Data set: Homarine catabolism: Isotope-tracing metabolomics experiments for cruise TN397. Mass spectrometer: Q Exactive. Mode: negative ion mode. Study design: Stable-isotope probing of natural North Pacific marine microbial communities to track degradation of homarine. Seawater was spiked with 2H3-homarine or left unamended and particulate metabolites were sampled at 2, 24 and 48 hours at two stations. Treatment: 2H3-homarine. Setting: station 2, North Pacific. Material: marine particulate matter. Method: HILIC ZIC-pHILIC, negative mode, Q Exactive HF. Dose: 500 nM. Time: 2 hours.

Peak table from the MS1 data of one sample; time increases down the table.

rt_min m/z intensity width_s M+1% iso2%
5.66 222.970 3.9e4 17 - -
5.68 211.912 4.1e4 9 - -
5.69 165.041 5.5e4 11 - -
5.69 249.183 3.9e4 11 - -
5.71 116.034 5.4e4 6 - -
5.71 248.901 3.9e4 13 - -
5.72 187.098 6.1e4 7 - -
5.72 196.062 5.9e4 10 - -
5.72 82.960 4.7e4 19 - -
5.72 215.093 4.3e4 7 - -
5.72 200.057 4.2e4 10 - -
5.75 95.979 5.5e5 36 - -
5.75 61.004 9.3e4 36 - -
5.75 178.061 4.5e4 11 - -
5.75 126.066 4.4e4 8 - -
5.75 129.029 4.4e4 12 - -
5.77 61.027 9.0e4 6 - -
5.78 227.202 5.2e4 16 - -
5.80 61.037 7.6e4 15 - -
5.80 129.055 5.4e4 51 - -
5.80 96.019 5.1e4 11 - -
5.80 137.071 4.1e4 5 - -
5.81 229.084 6.2e4 10 - -
5.81 107.060 5.2e4 4 - -
5.81 78.966 4.8e4 14 - -
5.81 191.057 4.5e4 9 - -
5.81 132.039 4.5e4 4 - -
5.81 129.045 4.3e4 15 - -
5.81 137.054 4.0e4 7 - -
5.83 235.121 9.7e4 201 - -
5.83 238.128 6.6e4 74 - -
5.84 173.957 3.8e4 5 - -
5.86 78.918 6.5e4 30 - -
5.86 235.953 5.5e4 8 - -
5.89 61.001 5.2e5 11 - -
5.89 172.957 2.7e5 37 - -
5.89 170.996 1.1e5 10 - -
5.89 79.956 4.5e4 12 - -
5.90 115.075 2.8e5 86 - -
5.90 109.941 6.6e4 32 - -
5.90 115.006 4.5e4 15 - -
5.90 116.933 4.0e4 13 - -
5.94 61.027 9.7e4 7 - -
5.97 61.036 9.7e4 19 - -
5.97 85.003 8.2e4 12 - -
5.97 116.034 6.1e4 27 - -
5.97 227.201 4.9e4 16 - -
5.98 134.071 5.7e5 5 - -
5.98 69.008 5.6e5 4 - -
5.98 179.057 5.5e5 5 - -
5.98 160.062 5.5e5 4 - -
5.98 146.071 5.4e5 4 - -
5.98 186.078 5.3e5 14 - -
5.98 96.959 5.1e5 4 - -
5.98 173.082 5.1e5 4 - -
5.98 121.040 5.1e5 4 - -
5.98 67.029 4.7e5 8 - -
5.98 98.024 4.7e5 4 - -
5.98 200.094 4.6e5 4 - -
5.98 189.078 4.6e5 4 - -
5.98 172.062 4.5e5 4 - -
5.98 65.997 4.4e5 13 - -
5.98 144.056 4.2e5 4 - -
5.98 133.040 4.1e5 4 - -
5.98 119.024 4.0e5 4 - -
5.98 112.040 3.9e5 4 - -
5.98 112.051 3.8e5 5 - -
5.98 125.035 3.8e5 4 - -
5.98 94.003 3.7e5 5 - -
5.98 151.062 3.6e5 4 - -
5.98 161.046 3.6e5 4 - -
5.98 202.073 3.6e5 4 - -
5.98 184.062 3.6e5 4 - -
5.98 94.040 3.6e5 4 - -
5.98 225.089 3.6e5 4 - -
5.98 158.046 3.5e5 4 - -
5.98 162.078 3.5e5 4 - -
5.98 190.073 3.3e5 4 - -
5.98 161.082 3.3e5 5 - -
5.98 116.024 3.3e5 13 - -
5.98 126.066 3.2e5 6 - -
5.98 187.062 3.2e5 4 - -
5.98 174.078 3.2e5 4 - -
5.98 198.078 3.2e5 4 - -
5.98 137.046 3.1e5 4 - -
5.98 98.035 3.1e5 4 - -
5.98 139.050 3.0e5 4 - -
5.98 152.046 2.9e5 4 - -
5.98 113.034 2.9e5 4 - -
5.98 137.035 2.9e5 4 - -
5.98 127.050 2.8e5 4 - -
5.98 216.089 2.8e5 4 - -
5.98 204.089 2.8e5 5 - -
5.98 160.051 2.7e5 5 - -
5.98 104.024 2.6e5 8 - -
5.98 140.045 2.6e5 5 - -
5.98 164.082 2.5e5 4 - -
5.98 117.020 2.5e5 5 - -
5.98 115.050 2.5e5 4 - -
5.98 149.082 2.4e5 4 - -
5.98 164.046 2.4e5 5 - -
5.98 213.089 2.3e5 4 - -
5.98 174.066 2.3e5 4 - -
5.98 80.024 2.3e5 4 - -
5.98 110.024 2.3e5 5 - -
5.98 191.093 2.3e5 4 - -
5.98 146.035 2.2e5 5 - -
5.98 126.030 2.2e5 5 - -
5.98 173.046 2.2e5 5 - -
5.98 123.019 2.1e5 4 - -
5.98 223.074 2.1e5 5 - -
5.98 148.062 2.1e5 5 - -
5.98 164.057 2.1e5 8 - -
5.98 176.082 2.1e5 5 - -
5.98 123.067 2.1e5 16 - -
5.98 203.093 2.1e5 5 - -
5.98 151.050 2.0e5 3 - -
5.98 138.030 2.0e5 4 - -
5.98 119.060 2.0e5 15 - -
5.98 93.019 2.0e5 5 - -
5.98 154.061 1.9e5 6 - -
5.98 139.061 1.9e5 3 - -
5.98 201.089 1.9e5 5 - -
5.98 185.083 1.9e5 15 - -
5.98 205.073 1.9e5 5 - -
5.98 165.077 1.9e5 5 - -
5.98 141.066 1.9e5 5 - -
5.98 201.078 1.9e5 11 - -
5.98 95.060 1.8e5 5 - -
5.98 218.104 1.8e5 5 - -
5.98 150.030 1.8e5 4 - -
5.98 96.008 1.8e5 4 - -
5.98 199.073 1.8e5 4 - -
5.98 147.030 1.7e5 5 - -
5.98 191.057 1.7e5 5 - -
5.98 114.019 1.7e5 15 - -
5.98 156.056 1.6e5 12 - -
5.98 108.032 1.6e5 4 - -
5.98 188.057 1.6e5 4 - -
5.98 188.093 1.5e5 5 - -
5.98 119.035 1.5e5 4 - -
5.98 241.084 1.5e5 6 - -
5.98 135.030 1.5e5 16 - -
5.98 99.055 1.5e5 4 - -
5.98 169.051 1.5e5 4 - -
5.98 146.046 1.5e5 10 - -
5.98 112.014 1.5e5 5 - -
5.98 210.078 1.4e5 4 - -
5.98 243.100 1.4e5 4 - -
5.98 93.045 1.4e5 4 - -
5.98 88.003 1.4e5 4 - -
5.98 239.106 1.4e5 4 - -
5.98 125.071 1.4e5 5 - -
5.98 143.035 1.4e5 5 - -
5.98 229.084 1.4e5 4 - -
5.98 137.071 1.3e5 4 - -
5.98 101.034 1.3e5 4 - -
5.98 228.089 1.3e5 4 - -
5.98 85.040 1.3e5 14 - -
5.98 176.057 1.3e5 5 - -
5.98 117.045 1.3e5 10 - -
5.98 227.105 1.1e5 7 - -
5.98 158.072 1.1e5 4 - -
5.98 96.044 1.1e5 5 - -
5.98 159.030 1.1e5 7 - -
5.98 100.003 1.0e5 5 - -
5.98 187.073 1.0e5 5 - -
5.98 211.073 9.9e4 5 - -
5.98 170.046 9.4e4 4 - -
5.98 196.062 9.3e4 12 - -
5.98 237.089 9.1e4 5 - -
5.98 222.970 7.6e4 10 - -
5.98 127.014 6.6e4 9 - -
5.98 189.089 6.4e4 18 - -
5.98 249.098 5.5e4 15 - -
5.98 114.055 4.9e4 21 - -
6.03 76.987 4.6e5 13 - -
6.04 249.178 5.3e4 5 - -
6.06 142.040 9.1e4 6 - -
6.06 149.054 6.5e4 6 - -
6.06 106.097 5.5e4 5 - -
6.07 134.059 8.5e4 9 - -
6.07 110.071 6.0e4 8 - -
6.07 115.014 5.9e4 9 - -
6.07 230.105 5.0e4 7 - -
6.07 212.237 5.0e4 5 - -
6.09 123.055 5.3e5 7 - -
6.09 115.029 1.1e5 12 - -
6.10 155.035 1.1e5 24 - -
6.10 200.057 4.9e4 5 - -
6.10 103.029 4.1e4 13 - -
6.12 79.029 1.1e5 20 - -
6.12 134.046 7.6e4 16 - -
6.12 152.038 6.7e4 14 - -
6.12 119.048 4.5e4 11 - -
6.13 237.124 3.5e5 300 - -
6.13 239.140 8.0e4 103 - -
6.13 78.966 7.0e4 17 - -
6.13 77.968 6.9e4 60 - -
6.13 224.094 5.7e4 5 - -
6.13 119.035 4.5e4 4 - -
6.15 214.081 9.4e4 18 - -
6.16 96.976 3.7e5 70 - -
6.16 157.011 4.5e4 6 - -
6.18 159.077 9.5e4 47 - -
6.21 91.039 3.9e5 16 - -
6.22 95.068 5.2e4 19 - -
6.27 93.019 4.0e4 8 - -
6.27 63.991 3.8e4 7 - -
6.29 136.039 5.1e5 21 - -
6.29 336.328 5.7e4 23 - -
6.30 130.040 5.2e5 16 - -
6.30 135.055 1.3e5 12 - -
6.30 137.046 7.9e4 19 - -
6.30 196.062 6.0e4 13 - -
6.30 122.024 5.8e4 28 - -
6.30 155.035 5.6e4 7 - -
6.30 176.057 5.6e4 10 - -
6.30 147.055 5.5e4 8 - -
6.30 193.073 5.4e4 12 - -
6.30 243.100 4.5e4 9 - -
6.30 199.073 4.5e4 15 - -
6.30 134.054 4.1e4 5 - -
6.32 115.029 9.6e4 7 - -
6.32 61.009 4.9e4 10 - -
6.32 237.089 4.4e4 6 - -
6.33 61.036 9.2e4 11 - -
6.33 61.027 8.8e4 26 - -
6.33 61.037 7.6e4 7 - -
6.35 311.169 4.4e4 9 - -
6.35 129.030 4.2e4 12 - -
6.36 172.007 1.8e5 16 - -
6.36 228.089 5.8e4 11 - -
6.38 203.093 5.2e4 10 - -
6.38 218.104 4.7e4 15 - -
6.38 154.061 4.0e4 12 - -
6.39 171.138 5.8e4 30 - -
6.39 116.933 5.3e4 12 - -
6.41 95.979 5.1e5 13 - -
6.41 150.030 5.6e4 14 - -
6.41 119.035 4.0e4 10 - -
6.42 187.073 5.2e4 10 - -
6.47 129.038 1.7e5 8 - -
6.47 92.049 1.4e5 35 - -
6.47 140.071 3.8e4 6 - -
6.48 68.024 1.1e5 15 - -
6.48 214.080 1.0e5 20 - -
6.50 210.059 2.0e5 19 - -
6.50 251.079 8.5e4 29 - -
6.50 82.960 7.4e4 16 - -
6.50 101.023 7.2e4 8 - -
6.50 115.014 4.8e4 7 - -
6.51 95.979 5.1e5 6 - -
6.51 243.062 2.4e5 19 - -
6.51 140.985 5.7e4 13 - -
6.51 372.105 5.1e4 8 - -
6.51 117.055 5.0e4 25 - -
6.53 306.058 8.8e4 6 - -
6.53 93.019 8.4e4 14 - -
6.53 210.078 5.0e4 8 - -
6.54 109.941 5.6e4 6 - -
6.56 122.975 7.0e4 51 - -
6.56 116.034 5.1e4 15 - -
6.57 87.044 4.6e5 71 - -
6.57 76.987 3.9e5 5 - -
6.57 85.028 3.3e5 263 - -
6.57 96.019 5.3e4 33 - -
6.59 111.019 3.6e5 26 - -
6.59 79.956 2.9e5 12 - -
6.59 125.990 1.5e5 10 - -
6.59 336.080 7.8e4 28 - -
6.59 188.057 6.2e4 7 - -
6.59 99.055 5.4e4 10 - -
6.59 137.046 4.8e4 7 - -
6.59 93.000 4.3e4 9 - -
6.61 106.980 3.1e5 9 - -
6.61 96.055 2.3e5 4 - -
6.61 162.066 2.1e5 6 - -
6.61 189.078 2.0e5 10 - -
6.61 204.089 9.1e4 7 - -
6.61 213.088 9.1e4 4 - -
6.61 196.062 6.3e4 5 - -
6.61 119.034 6.3e4 27 - -
6.61 128.009 4.6e4 10 - -
6.62 89.013 1.8e5 7 - -
6.64 61.027 1.0e5 22 - -
6.65 159.029 2.8e5 15 - -
6.65 61.036 1.1e5 17 - -
6.65 272.972 6.6e4 8 - -
6.65 211.912 6.3e4 8 - -
6.67 369.061 2.9e5 11 - -
6.67 61.998 1.6e5 130 - -
6.67 215.074 1.4e5 23 - -
6.67 61.002 1.2e5 8 - -
6.67 336.327 7.1e4 13 - -
6.68 115.050 6.6e4 8 - -
6.68 125.071 4.5e4 10 - -
6.68 123.921 4.0e4 17 - -
6.72 155.009 6.8e4 13 - -
6.72 183.067 6.1e4 6 - -
6.72 203.093 4.9e4 6 - -
6.73 61.017 3.2e5 11 - -
6.73 129.018 5.4e4 13 - -
6.73 103.039 4.4e4 5 - -
6.75 146.046 6.4e4 17 - -
6.75 199.170 4.3e4 7 - -
6.76 147.030 5.4e4 6 - -
6.78 115.006 5.5e4 33 - -
6.78 221.154 4.4e4 5 - -
6.78 119.034 4.3e4 5 - -
6.79 214.080 8.6e4 41 - -
6.79 339.123 6.4e4 15 - -
6.81 238.128 4.6e4 23 - -
6.82 116.933 4.4e4 7 - -
6.84 302.001 8.9e4 12 - -
6.84 150.016 8.3e4 20 - -
6.84 61.043 5.4e4 17 - -
6.85 61.003 1.1e5 22 - -
6.90 158.071 5.8e4 14 - -
6.90 188.057 5.0e4 8 - -
6.90 146.054 4.3e4 18 - -
6.90 191.093 4.2e4 13 - -
6.90 83.043 4.1e4 5 - -
6.92 76.987 4.3e5 5 - -
6.92 109.005 1.4e5 21 - -
6.92 61.006 8.2e4 7 - -
6.92 201.089 4.2e4 9 - -
6.93 107.037 8.7e4 33 - -
6.95 142.040 5.5e4 17 - -
6.98 96.044 3.9e4 5 - -
6.99 61.017 3.7e5 6 - -
7.02 148.043 1.3e5 21 - -
7.02 100.984 9.2e4 46 - -
7.08 116.024 5.7e5 5 - -
7.08 135.055 5.6e5 5 - -
7.08 174.078 5.5e5 5 - -
7.08 164.046 5.5e5 5 - -
7.08 137.035 5.1e5 5 - -
7.08 99.055 4.9e5 6 - -
7.08 165.077 4.9e5 4 - -
7.08 204.089 4.9e5 7 - -
7.08 148.062 4.8e5 4 - -
7.08 98.035 4.8e5 4 - -
7.08 89.013 4.8e5 4 - -
7.08 164.082 4.7e5 6 - -
7.08 123.019 4.6e5 6 - -
7.08 86.024 4.4e5 80 - -
7.08 174.066 4.4e5 8 - -
7.08 110.024 4.3e5 5 - -
7.08 201.078 4.1e5 5 - -
7.08 138.030 4.1e5 6 - -
7.08 87.008 4.0e5 4 - -
7.08 96.008 3.9e5 4 - -
7.08 199.073 3.8e5 8 - -
7.08 188.093 3.7e5 6 - -
7.08 167.057 3.5e5 4 - -
7.08 203.093 3.5e5 10 - -
7.08 80.024 3.5e5 6 - -
7.08 239.105 3.4e5 5 - -
7.08 104.024 3.4e5 5 - -
7.08 100.039 3.3e5 4 - -
7.08 74.023 3.3e5 4 - -
7.08 159.029 3.1e5 16 - -
7.08 185.083 3.1e5 6 - -
7.08 158.072 3.0e5 7 - -
7.08 156.056 2.8e5 6 - -
7.08 101.034 2.8e5 5 - -
7.08 84.008 2.8e5 139 - -
7.08 95.060 2.8e5 5 - -
7.08 210.078 2.7e5 5 - -
7.08 125.071 2.7e5 8 - -
7.08 88.003 2.7e5 4 - -
7.08 85.040 2.5e5 6 - -
7.08 87.019 2.4e5 4 - -
7.08 119.060 2.4e5 4 - -
7.08 183.067 2.4e5 5 - -
7.08 169.051 2.3e5 9 - -
7.08 115.029 2.3e5 6 - -
7.08 146.046 2.2e5 5 - -
7.08 72.992 2.1e5 5 - -
7.08 114.019 2.0e5 6 - -
7.08 138.019 2.0e5 4 - -
7.08 93.045 1.7e5 5 - -
7.08 95.975 1.5e5 18 - -
7.08 79.029 1.4e5 5 - -
7.08 61.027 1.4e5 11 - -
7.08 100.003 1.1e5 10 - -
7.08 141.001 1.0e5 10 - -
7.11 222.970 4.9e4 12 - -
7.13 150.016 3.8e4 8 - -
7.14 61.017 5.8e5 7 - -
7.16 125.994 2.7e5 33 - -
7.16 61.036 8.5e4 26 - -
7.17 61.001 3.2e5 5 - -
7.17 80.011 4.4e4 10 - -
7.19 61.005 8.6e4 14 - -
7.19 139.937 4.8e4 21 - -
7.19 157.011 4.6e4 13 - -
7.19 134.046 4.1e4 4 - -
7.21 215.009 4.0e4 7 - -
